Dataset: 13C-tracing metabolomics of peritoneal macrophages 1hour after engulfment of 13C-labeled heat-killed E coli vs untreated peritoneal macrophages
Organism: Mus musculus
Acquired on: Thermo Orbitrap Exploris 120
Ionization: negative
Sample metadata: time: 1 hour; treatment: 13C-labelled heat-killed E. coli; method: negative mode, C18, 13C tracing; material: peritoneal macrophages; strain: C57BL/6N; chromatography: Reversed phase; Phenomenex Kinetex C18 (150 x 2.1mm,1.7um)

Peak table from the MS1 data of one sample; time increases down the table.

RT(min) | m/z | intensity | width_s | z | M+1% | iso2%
2.52 | 703.599 | 1.7e5 | 3 | - | - | -
2.52 | 257.140 | 2.2e5 | 5 | - | - | -
2.52 | 279.164 | 1.6e5 | 7 | - | - | -
2.52 | 331.140 | 1.4e5 | 7 | - | - | -
2.52 | 390.295 | 1.3e5 | 4 | - | - | -
2.52 | 83.050 | 1.2e5 | 4 | - | - | -
2.53 | 753.639 | 2.1e5 | 12 | - | - | -
2.53 | 194.049 | 2.0e5 | 14 | - | - | -
2.53 | 872.694 | 1.7e5 | 4 | - | - | -
2.53 | 98.025 | 1.6e5 | 6 | - | - | -
2.53 | 487.268 | 1.5e5 | 2 | - | - | -
2.53 | 769.537 | 1.4e5 | 3 | - | - | -
2.53 | 866.591 | 1.4e5 | 2 | - | - | -
2.53 | 389.284 | 3.1e5 | 4 | - | - | -
2.53 | 330.292 | 2.7e5 | 26 | - | - | -
2.53 | 301.129 | 1.9e5 | 2 | - | - | -
2.53 | 201.113 | 1.6e5 | 8 | - | - | -
2.53 | 795.552 | 1.5e5 | 9 | - | - | -
2.53 | 702.516 | 1.3e5 | 3 | - | - | -
2.53 | 233.103 | 1.1e5 | 4 | - | - | -
2.53 | 874.568 | 1.1e5 | 2 | - | - | -
2.54 | 731.487 | 6.3e5 | 10 | 1 | 51 | -
2.54 | 701.533 | 4.8e5 | 16 | - | - | -
2.54 | 765.508 | 3.3e5 | 5 | - | - | -
2.54 | 255.088 | 3.1e5 | 13 | - | - | -
2.54 | 761.516 | 2.0e5 | 8 | - | - | -
2.54 | 489.362 | 2.0e5 | 9 | - | - | -
2.54 | 736.492 | 1.7e5 | 3 | - | - | -
2.54 | 719.485 | 1.6e5 | 2 | - | - | -
2.54 | 178.067 | 1.5e5 | 1 | - | - | -
2.54 | 528.310 | 1.4e5 | 3 | - | - | -
2.54 | 299.223 | 1.2e5 | 2 | - | - | -
2.54 | 829.570 | 8.6e5 | 2 | 1 | 50 | -
2.54 | 405.286 | 1.4e5 | 3 | - | - | -
2.54 | 775.513 | 1.3e5 | 2 | - | - | -
2.54 | 791.543 | 1.3e5 | 2 | - | - | -
2.54 | 175.061 | 1.0e5 | 2 | - | - | -
2.54 | 215.165 | 9.8e4 | 2 | - | - | -
2.55 | 187.098 | 6.0e5 | 2 | - | - | -
2.55 | 91.618 | 4.5e5 | 2 | - | - | -
2.55 | 367.270 | 2.4e5 | 21 | - | - | -
2.55 | 431.320 | 1.5e5 | 4 | - | - | -
2.55 | 174.049 | 1.1e5 | 3 | - | - | -
2.55 | 295.137 | 1.1e5 | 3 | - | - | -
2.55 | 843.539 | 9.9e5 | 2 | 1 | 55 | -
2.55 | 756.518 | 5.7e5 | 2 | 1 | 34 | -
2.55 | 72.993 | 1.8e5 | 2 | - | - | -
2.55 | 393.296 | 1.3e5 | 2 | - | - | -
2.55 | 451.292 | 1.3e5 | 2 | - | - | -
2.55 | 839.563 | 1.2e5 | 5 | - | - | -
2.55 | 774.568 | 3.0e5 | 2 | 1 | 79 | -
2.55 | 539.326 | 1.9e5 | 14 | - | - | -
2.55 | 341.306 | 1.9e5 | 4 | - | - | -
2.55 | 821.567 | 1.6e5 | 11 | - | - | -
2.55 | 328.184 | 1.5e5 | 5 | - | - | -
2.55 | 472.258 | 1.3e5 | 2 | - | - | -
2.56 | 243.160 | 1.6e5 | 12 | - | - | -
2.56 | 772.562 | 1.3e5 | 1 | - | - | -
2.56 | 776.576 | 7.9e5 | 2 | 1 | 23 | -
2.56 | 757.503 | 5.2e5 | 14 | - | - | -
2.56 | 277.217 | 4.6e5 | 2 | - | - | -
2.56 | 785.534 | 4.0e5 | 2 | - | - | -
2.56 | 698.513 | 1.8e5 | 21 | - | - | -
2.56 | 239.092 | 1.2e5 | 3 | - | - | -
2.56 | 673.499 | 1.0e5 | 3 | - | - | -
2.57 | 459.351 | 4.1e5 | 19 | - | - | -
2.57 | 772.514 | 2.7e5 | 1 | - | - | -
2.57 | 730.511 | 1.9e5 | 6 | - | - | -
2.57 | 313.275 | 1.8e5 | 2 | - | - | -
2.57 | 847.626 | 1.7e5 | 33 | - | - | -
2.57 | 611.329 | 1.5e5 | 3 | - | - | -
2.57 | 403.325 | 1.4e5 | 3 | - | - | -
2.57 | 128.933 | 1.3e5 | 2 | - | - | -
2.57 | 203.056 | 1.3e5 | 2 | - | - | -
2.57 | 413.291 | 8.3e5 | 1 | - | - | -
2.57 | 389.246 | 3.4e5 | 2 | - | - | -
2.57 | 791.578 | 2.3e5 | 1 | - | - | -
2.57 | 355.286 | 1.6e5 | 2 | - | - | -
2.58 | 389.288 | 3.4e5 | 5 | - | - | -
2.58 | 614.563 | 2.3e5 | 15 | - | - | -
2.58 | 813.547 | 2.0e5 | 19 | - | - | -
2.58 | 785.557 | 1.8e5 | 3 | - | - | -
2.58 | 782.498 | 1.3e5 | 2 | - | - | -
2.58 | 285.134 | 1.2e5 | 2 | - | - | -
2.58 | 363.210 | 5.4e5 | 2 | - | - | -
2.58 | 791.523 | 5.1e5 | 8 | 1 | 41 | -
2.58 | 285.244 | 2.7e5 | 5 | - | - | -
2.58 | 801.625 | 2.3e5 | 1 | - | - | -
2.58 | 718.482 | 2.3e5 | 7 | - | - | -
2.58 | 901.604 | 1.7e5 | 1 | - | - | -
2.58 | 365.207 | 1.5e5 | 1 | - | - | -
2.58 | 735.507 | 1.4e5 | 2 | - | - | -
2.59 | 729.508 | 3.4e5 | 6 | - | - | -
2.59 | 118.016 | 1.7e5 | 5 | - | - | -
2.59 | 283.119 | 1.4e5 | 3 | - | - | -
2.59 | 343.212 | 1.0e5 | 1 | - | - | -
2.59 | 849.565 | 1.0e6 | 2 | 1 | 59 | 20
2.59 | 239.202 | 5.6e5 | 2 | - | - | -
2.59 | 569.497 | 2.5e5 | 2 | - | - | -
2.59 | 866.592 | 1.8e5 | 3 | - | - | -
2.59 | 820.601 | 1.5e5 | 5 | - | - | -
2.59 | 702.538 | 1.3e5 | 4 | - | - | -
2.59 | 245.067 | 1.2e5 | 2 | - | - | -
2.59 | 173.082 | 2.8e5 | 9 | - | - | -
2.59 | 792.554 | 1.8e5 | 3 | - | - | -
2.59 | 487.346 | 1.6e5 | 5 | - | - | -
2.59 | 727.548 | 1.6e5 | 6 | - | - | -
2.60 | 585.529 | 6.0e5 | 21 | - | - | -
2.60 | 97.328 | 4.8e5 | 5 | - | - | -
2.60 | 551.363 | 2.2e5 | 13 | - | - | -
2.60 | 795.551 | 1.4e5 | 6 | - | - | -
2.60 | 750.545 | 8.9e5 | 25 | - | - | -
2.60 | 744.555 | 6.4e5 | 24 | - | - | -
2.60 | 299.259 | 3.8e5 | 2 | - | - | -
2.60 | 895.571 | 2.3e5 | 2 | - | - | -
2.60 | 217.108 | 2.2e5 | 20 | - | - | -
2.60 | 199.098 | 2.0e5 | 11 | - | - | -
2.60 | 734.506 | 2.0e5 | 10 | - | - | -
2.60 | 738.541 | 1.7e5 | 6 | - | - | -
2.60 | 868.607 | 1.7e5 | 8 | - | - | -
2.60 | 864.592 | 1.6e5 | 2 | - | - | -
2.60 | 397.333 | 1.6e5 | 3 | - | - | -
2.60 | 239.060 | 1.5e5 | 1 | - | - | -
2.60 | 509.261 | 1.5e5 | 4 | - | - | -
2.60 | 443.260 | 1.3e5 | 4 | - | - | -
2.60 | 505.375 | 1.2e5 | 2 | - | - | -
2.60 | 769.537 | 1.1e5 | 2 | - | - | -
2.61 | 765.527 | 3.4e5 | 15 | - | - | -
2.61 | 872.695 | 1.5e5 | 5 | - | - | -
2.61 | 242.176 | 1.3e5 | 4 | - | - | -
2.61 | 501.435 | 1.3e5 | 4 | - | - | -
2.61 | 725.617 | 9.5e4 | 4 | - | - | -
2.61 | 157.087 | 3.8e5 | 2 | - | - | -
2.61 | 790.539 | 3.0e5 | 3 | - | - | -
2.61 | 513.355 | 1.3e5 | 2 | - | - | -
2.62 | 116.926 | 3.1e5 | 11 | - | - | -
2.62 | 433.336 | 2.5e5 | 21 | - | - | -
2.62 | 323.169 | 2.4e5 | 25 | - | - | -
2.62 | 811.553 | 2.0e5 | 2 | - | - | -
2.62 | 793.536 | 1.9e5 | 6 | - | - | -
2.62 | 408.269 | 1.8e5 | 3 | - | - | -
2.62 | 804.577 | 1.7e5 | 6 | - | - | -
2.62 | 460.355 | 1.6e5 | 11 | - | - | -
2.62 | 84.009 | 1.6e5 | 5 | - | - | -
2.62 | 227.129 | 1.5e5 | 7 | - | - | -
2.62 | 817.579 | 1.5e5 | 8 | - | - | -
2.62 | 173.118 | 1.3e5 | 8 | - | - | -
2.62 | 329.161 | 1.3e5 | 5 | - | - | -
2.62 | 451.292 | 1.2e5 | 2 | - | - | -
2.62 | 612.386 | 1.8e5 | 5 | - | - | -
2.62 | 473.367 | 1.5e5 | 6 | - | - | -
2.62 | 389.346 | 1.4e5 | 6 | - | - | -
2.62 | 132.900 | 1.1e5 | 2 | - | - | -
2.62 | 114.020 | 1.1e5 | 8 | - | - | -
2.63 | 353.306 | 3.4e5 | 2 | - | - | -
2.63 | 221.082 | 2.5e5 | 11 | - | - | -
2.63 | 409.332 | 2.2e5 | 1 | - | - | -
2.63 | 445.336 | 2.0e5 | 6 | - | - | -
2.63 | 227.015 | 1.4e5 | 8 | - | - | -
2.63 | 611.329 | 1.4e5 | 2 | - | - | -
2.63 | 229.145 | 1.2e5 | 4 | - | - | -
2.63 | 431.320 | 1.2e5 | 2 | - | - | -
2.63 | 325.167 | 1.1e5 | 3 | - | - | -
2.64 | 98.394 | 6.0e5 | 3 | - | - | -
2.64 | 85.948 | 5.5e5 | 1 | - | - | -
2.64 | 200.986 | 1.3e5 | 5 | - | - | -
2.64 | 235.137 | 1.2e5 | 3 | - | - | -
2.64 | 98.506 | 5.9e5 | 1 | - | - | -
2.64 | 721.502 | 4.1e5 | 2 | - | - | -
2.64 | 478.294 | 1.4e5 | 3 | - | - | -
2.64 | 293.179 | 7.1e5 | 75 | - | - | -
2.64 | 763.571 | 6.7e5 | 2 | 1 | 30 | -
2.64 | 266.151 | 6.4e5 | 45 | - | - | -
2.64 | 733.503 | 6.3e5 | 7 | - | - | -
2.64 | 753.538 | 6.3e5 | 2 | 1 | 38 | -
2.64 | 83.058 | 5.7e5 | 2 | - | - | -
2.64 | 645.450 | 4.8e5 | 8 | 1 | 49 | -
2.64 | 699.497 | 4.5e5 | 11 | - | - | -
2.64 | 693.471 | 4.0e5 | 2 | 1 | 33 | -
2.64 | 268.068 | 3.2e5 | 47 | - | - | -
2.64 | 671.466 | 2.5e5 | 12 | - | - | -
2.64 | 726.508 | 2.1e5 | 7 | - | - | -
2.64 | 83.169 | 2.0e5 | 2 | - | - | -
2.64 | 875.580 | 2.0e5 | 2 | - | - | -
2.64 | 792.554 | 2.0e5 | 1 | - | - | -
2.64 | 178.067 | 1.7e5 | 4 | - | - | -
2.64 | 257.140 | 1.7e5 | 3 | - | - | -
2.64 | 814.560 | 1.7e5 | 7 | - | - | -
2.64 | 822.536 | 1.6e5 | 2 | - | - | -
2.64 | 295.137 | 1.6e5 | 6 | - | - | -
2.64 | 439.307 | 1.4e5 | 1 | - | - | -
2.64 | 189.040 | 1.2e5 | 2 | - | - | -
2.65 | 673.482 | 7.7e5 | 12 | - | - | -
2.65 | 647.466 | 3.8e5 | 10 | - | - | -
2.65 | 901.603 | 2.6e5 | 2 | - | - | -
2.65 | 702.516 | 2.0e5 | 4 | - | - | -
2.65 | 137.987 | 1.6e5 | 6 | - | - | -
2.65 | 806.501 | 1.6e5 | 5 | - | - | -
2.65 | 785.534 | 1.5e5 | 10 | - | - | -
2.65 | 180.034 | 8.0e5 | 74 | - | - | -
2.65 | 277.184 | 6.2e5 | 74 | - | - | -
2.65 | 249.153 | 4.5e5 | 71 | - | - | -
2.65 | 301.129 | 1.5e5 | 6 | - | - | -
2.65 | 283.137 | 1.3e5 | 3 | - | - | -
2.65 | 418.299 | 1.1e5 | 3 | - | - | -
2.66 | 98.618 | 4.1e5 | 2 | - | - | -
2.66 | 309.153 | 2.5e5 | 4 | - | - | -
2.66 | 818.488 | 2.3e5 | 2 | - | - | -
2.66 | 876.583 | 1.2e5 | 2 | - | - | -
2.66 | 78.919 | 9.1e5 | 60 | - | - | -
2.66 | 327.180 | 8.4e5 | 51 | - | - | -
2.66 | 207.012 | 5.0e5 | 29 | - | - | -
2.66 | 789.508 | 4.8e5 | 8 | 1 | 49 | -
2.66 | 86.172 | 4.6e5 | 2 | - | - | -
2.66 | 341.196 | 4.5e5 | 61 | 1 | 31 | -
2.66 | 791.594 | 4.2e5 | 2 | - | - | -
2.66 | 193.385 | 3.2e5 | 2 | - | - | -
2.66 | 327.191 | 3.2e5 | 7 | - | - | -
2.66 | 701.513 | 3.2e5 | 4 | - | - | -
2.66 | 674.485 | 2.9e5 | 6 | - | - | -
2.66 | 221.390 | 2.6e5 | 2 | - | - | -
2.66 | 185.028 | 2.6e5 | 7 | - | - | -
2.66 | 873.459 | 2.6e5 | 2 | 1 | 53 | -
2.66 | 79.957 | 2.1e5 | 2 | - | - | -
2.66 | 723.497 | 2.1e5 | 4 | - | - | -
2.66 | 279.164 | 2.1e5 | 14 | - | - | -
2.66 | 700.501 | 2.0e5 | 4 | - | - | -
2.66 | 648.469 | 1.8e5 | 9 | - | - | -
2.66 | 903.611 | 1.6e5 | 1 | - | - | -
2.66 | 241.574 | 1.6e5 | 2 | - | - | -
2.66 | 221.640 | 1.6e5 | 1 | - | - | -
2.66 | 305.216 | 1.6e5 | 3 | - | - | -
2.66 | 756.518 | 1.5e5 | 2 | - | - | -
2.66 | 193.636 | 1.4e5 | 1 | - | - | -
2.66 | 183.012 | 1.3e5 | 3 | - | - | -
2.66 | 86.618 | 1.3e5 | 1 | - | - | -
2.67 | 807.518 | 3.3e5 | 4 | 1 | 73 | -
2.67 | 238.092 | 2.8e5 | 8 | - | - | -
2.67 | 735.539 | 2.5e5 | 3 | - | - | -
2.67 | 789.587 | 2.3e5 | 2 | 1 | 67 | -
2.67 | 337.185 | 2.2e5 | 4 | - | - | -
2.67 | 343.995 | 1.9e5 | 5 | - | - | -
2.67 | 135.043 | 1.4e5 | 2 | - | - | -
2.67 | 327.164 | 1.3e5 | 4 | - | - | -
2.67 | 313.165 | 7.6e5 | 59 | 1 | 28 | -
2.67 | 299.149 | 3.7e5 | 29 | - | - | -
2.67 | 703.599 | 2.3e5 | 9 | - | - | -
2.68 | 323.190 | 4.4e5 | 2 | - | - | -
2.68 | 299.259 | 3.2e5 | 2 | - | - | -
2.68 | 328.184 | 1.7e5 | 8 | - | - | -
2.68 | 261.985 | 1.6e5 | 4 | - | - | -
2.68 | 156.945 | 1.4e5 | 2 | - | - | -
2.68 | 237.100 | 5.3e5 | 70 | - | - | -
2.68 | 339.209 | 4.7e5 | 2 | - | - | -
2.68 | 341.206 | 3.0e5 | 4 | - | - | -
2.68 | 672.498 | 2.6e5 | 3 | - | - | -
2.68 | 795.551 | 1.5e5 | 1 | - | - | -
2.68 | 442.266 | 1.2e5 | 3 | - | - | -
2.69 | 734.535 | 4.2e5 | 3 | - | - | -
2.69 | 767.521 | 3.2e5 | 16 | 1 | 71 | -
2.69 | 252.073 | 2.1e5 | 32 | - | - | -
2.69 | 725.532 | 1.8e5 | 4 | - | - | -
2.69 | 778.628 | 1.5e5 | 1 | - | - | -
2.69 | 619.434 | 3.1e5 | 7 | 1 | 55 | -
2.69 | 788.523 | 7.2e5 | 4 | 1 | 64 | -
2.69 | 758.579 | 6.4e5 | 5 | 1 | 51 | -
2.69 | 94.981 | 4.1e5 | 72 | - | - | -
2.69 | 145.051 | 2.2e5 | 10 | - | - | -
2.69 | 845.555 | 2.2e5 | 2 | - | - | -
2.69 | 539.326 | 1.4e5 | 19 | - | - | -
2.69 | 752.557 | 1.4e5 | 2 | - | - | -
2.69 | 612.386 | 9.5e4 | 2 | - | - | -
2.70 | 83.025 | 4.3e5 | 2 | - | - | -
2.70 | 389.341 | 1.7e5 | 2 | - | - | -
2.70 | 473.367 | 1.5e5 | 3 | - | - | -
2.70 | 127.076 | 1.3e5 | 2 | - | - | -
2.70 | 317.161 | 1.1e5 | 3 | - | - | -
2.70 | 251.096 | 2.3e5 | 19 | - | - | -
2.70 | 341.270 | 1.7e5 | 2 | - | - | -
2.70 | 794.546 | 1.3e5 | 4 | - | - | -
2.71 | 392.318 | 4.0e5 | 12 | - | - | -
2.71 | 849.565 | 2.6e5 | 2 | - | - | -
2.71 | 655.457 | 1.8e5 | 3 | - | - | -
2.71 | 72.993 | 1.4e5 | 6 | - | - | -
2.71 | 443.260 | 1.3e5 | 3 | - | - | -
2.71 | 866.592 | 1.1e5 | 1 | - | - | -
2.71 | 659.544 | 6.6e5 | 2 | 1 | 45 | -
2.71 | 227.129 | 1.6e5 | 5 | - | - | -
2.71 | 365.226 | 1.6e5 | 2 | - | - | -
2.71 | 135.042 | 1.5e5 | 2 | - | - | -
2.72 | 585.529 | 6.5e5 | 5 | - | - | -
2.72 | 761.557 | 3.1e5 | 4 | - | - | -
2.72 | 269.271 | 2.5e5 | 1 | - | - | -
2.72 | 433.335 | 2.3e5 | 18 | - | - | -
2.72 | 769.592 | 1.8e5 | 3 | - | - | -
2.72 | 821.567 | 1.5e5 | 11 | - | - | -
2.72 | 88.839 | 1.5e5 | 2 | - | - | -
2.72 | 178.067 | 1.3e5 | 4 | - | - | -
2.72 | 467.374 | 1.2e5 | 2 | - | - | -
2.72 | 203.056 | 1.0e5 | 4 | - | - | -
2.72 | 805.571 | 1.9e5 | 3 | - | - | -
2.72 | 686.477 | 1.5e5 | 4 | - | - | -
2.72 | 128.010 | 1.1e5 | 2 | - | - | -
2.72 | 241.145 | 1.1e5 | 3 | - | - | -
2.73 | 389.288 | 3.1e5 | 5 | - | - | -
2.73 | 369.301 | 2.6e5 | 3 | - | - | -
2.73 | 126.905 | 1.4e5 | 2 | - | - | -
2.73 | 446.242 | 1.3e5 | 8 | - | - | -
2.73 | 236.092 | 9.9e4 | 2 | - | - | -
2.73 | 465.322 | 7.3e5 | 1 | 1 | 19 | -
2.73 | 97.328 | 4.1e5 | 18 | - | - | -
2.73 | 441.278 | 3.8e5 | 1 | - | - | -
2.73 | 367.358 | 2.8e5 | 8 | - | - | -
2.73 | 759.538 | 2.0e5 | 14 | - | - | -
2.73 | 489.362 | 1.6e5 | 6 | - | - | -
2.73 | 339.291 | 1.3e5 | 3 | - | - | -
2.73 | 814.560 | 1.3e5 | 3 | - | - | -
2.73 | 95.728 | 1.2e5 | 2 | - | - | -
2.73 | 200.986 | 9.8e4 | 3 | - | - | -
2.73 | 551.363 | 1.8e5 | 6 | - | - | -
2.73 | 501.362 | 1.3e5 | 4 | - | - | -
2.73 | 337.234 | 1.2e5 | 2 | - | - | -
2.73 | 222.125 | 1.1e5 | 3 | - | - | -
2.73 | 155.035 | 1.0e5 | 3 | - | - | -
2.73 | 239.060 | 1.0e5 | 3 | - | - | -
2.74 | 819.595 | 3.4e5 | 19 | - | - | -
2.74 | 736.529 | 3.0e5 | 19 | - | - | -
2.74 | 389.335 | 2.2e5 | 13 | - | - | -
2.74 | 65.014 | 1.6e5 | 6 | - | - | -
2.74 | 481.331 | 1.3e5 | 4 | - | - | -
2.74 | 843.483 | 1.2e5 | 2 | - | - | -
2.74 | 315.181 | 1.0e5 | 2 | - | - | -
2.74 | 851.588 | 9.8e4 | 2 | - | - | -
2.74 | 297.244 | 6.2e5 | 2 | - | - | -
2.74 | 758.534 | 5.6e5 | 9 | - | - | -
2.74 | 717.527 | 3.6e5 | 14 | - | - | -
2.74 | 291.200 | 3.5e5 | 52 | - | - | -
2.74 | 727.610 | 2.1e5 | 2 | - | - | -
2.74 | 506.289 | 2.0e5 | 3 | - | - | -
2.74 | 752.557 | 1.8e5 | 2 | - | - | -
2.74 | 804.612 | 1.7e5 | 15 | - | - | -
2.74 | 795.550 | 1.6e5 | 4 | - | - | -
2.74 | 872.694 | 1.5e5 | 11 | - | - | -
2.74 | 227.015 | 1.5e5 | 24 | - | - | -
2.74 | 301.129 | 1.5e5 | 10 | - | - | -
2.74 | 793.558 | 1.5e5 | 22 | - | - | -
2.74 | 457.317 | 1.4e5 | 2 | - | - | -
2.74 | 189.041 | 1.3e5 | 6 | - | - | -
2.74 | 132.900 | 1.3e5 | 7 | - | - | -
2.74 | 723.497 | 1.3e5 | 3 | - | - | -
2.74 | 83.050 | 1.3e5 | 9 | - | - | -
2.74 | 451.291 | 1.1e5 | 3 | - | - | -
2.75 | 337.185 | 1.8e5 | 14 | - | - | -
2.75 | 349.205 | 1.5e5 | 1 | - | - | -
2.75 | 185.155 | 1.2e5 | 5 | - | - | -
2.75 | 687.579 | 1.1e5 | 4 | - | - | -
2.75 | 125.061 | 1.0e5 | 5 | - | - | -
2.75 | 804.576 | 2.0e5 | 8 | - | - | -
2.75 | 257.176 | 1.7e5 | 21 | - | - | -
2.75 | 487.346 | 1.4e5 | 8 | - | - | -
2.75 | 393.313 | 1.4e5 | 5 | - | - | -
2.75 | 641.573 | 1.3e5 | 3 | - | - | -
2.75 | 611.330 | 1.3e5 | 3 | - | - | -
2.75 | 341.270 | 1.1e5 | 4 | - | - | -
2.75 | 590.339 | 1.0e5 | 4 | - | - | -
2.75 | 869.611 | 1.0e5 | 2 | - | - | -
2.76 | 536.406 | 1.8e5 | 18 | - | - | -
2.76 | 793.536 | 1.8e5 | 14 | - | - | -
2.76 | 243.160 | 1.8e5 | 29 | - | - | -
2.76 | 753.639 | 1.5e5 | 2 | - | - | -
2.76 | 397.333 | 1.2e5 | 2 | - | - | -
2.76 | 603.448 | 1.2e5 | 6 | - | - | -
2.76 | 389.342 | 1.1e5 | 3 | - | - | -
2.76 | 411.348 | 9.7e5 | 2 | 1 | 29 | -
2.76 | 314.168 | 1.7e5 | 3 | - | - | -
2.76 | 294.183 | 1.1e5 | 4 | - | - | -
2.77 | 431.318 | 1.9e5 | 2 | - | - | -
2.77 | 405.304 | 1.4e5 | 4 | - | - | -
2.77 | 782.499 | 1.2e5 | 5 | - | - | -
2.77 | 212.979 | 1.1e5 | 2 | - | - | -
2.77 | 778.561 | 1.1e5 | 4 | - | - | -
2.77 | 203.093 | 1.0e5 | 2 | - | - | -
2.77 | 365.247 | 5.7e5 | 2 | - | - | -
2.77 | 473.349 | 3.4e5 | 4 | - | - | -
2.77 | 367.244 | 1.8e5 | 1 | - | - | -
2.77 | 487.419 | 1.7e5 | 21 | - | - | -
2.77 | 466.310 | 1.1e5 | 4 | - | - | -
2.77 | 182.009 | 1.1e5 | 4 | - | - | -
2.78 | 390.295 | 2.4e5 | 4 | - | - | -
2.78 | 313.239 | 1.9e5 | 4 | - | - | -
2.78 | 299.259 | 6.2e5 | 3 | 1 | 23 | -
2.78 | 452.279 | 3.8e5 | 5 | 1 | 27 | -
2.78 | 784.521 | 2.0e5 | 8 | - | - | -
2.78 | 285.207 | 1.9e5 | 15 | - | - | -
2.78 | 213.113 | 1.5e5 | 19 | - | - | -
2.78 | 307.195 | 1.5e5 | 4 | - | - | -
2.78 | 751.548 | 5.6e5 | 27 | - | - | -
2.78 | 790.561 | 5.4e5 | 24 | - | - | -
2.78 | 375.221 | 3.7e5 | 2 | - | - | -
2.78 | 753.624 | 3.0e5 | 1 | 1 | 67 | -
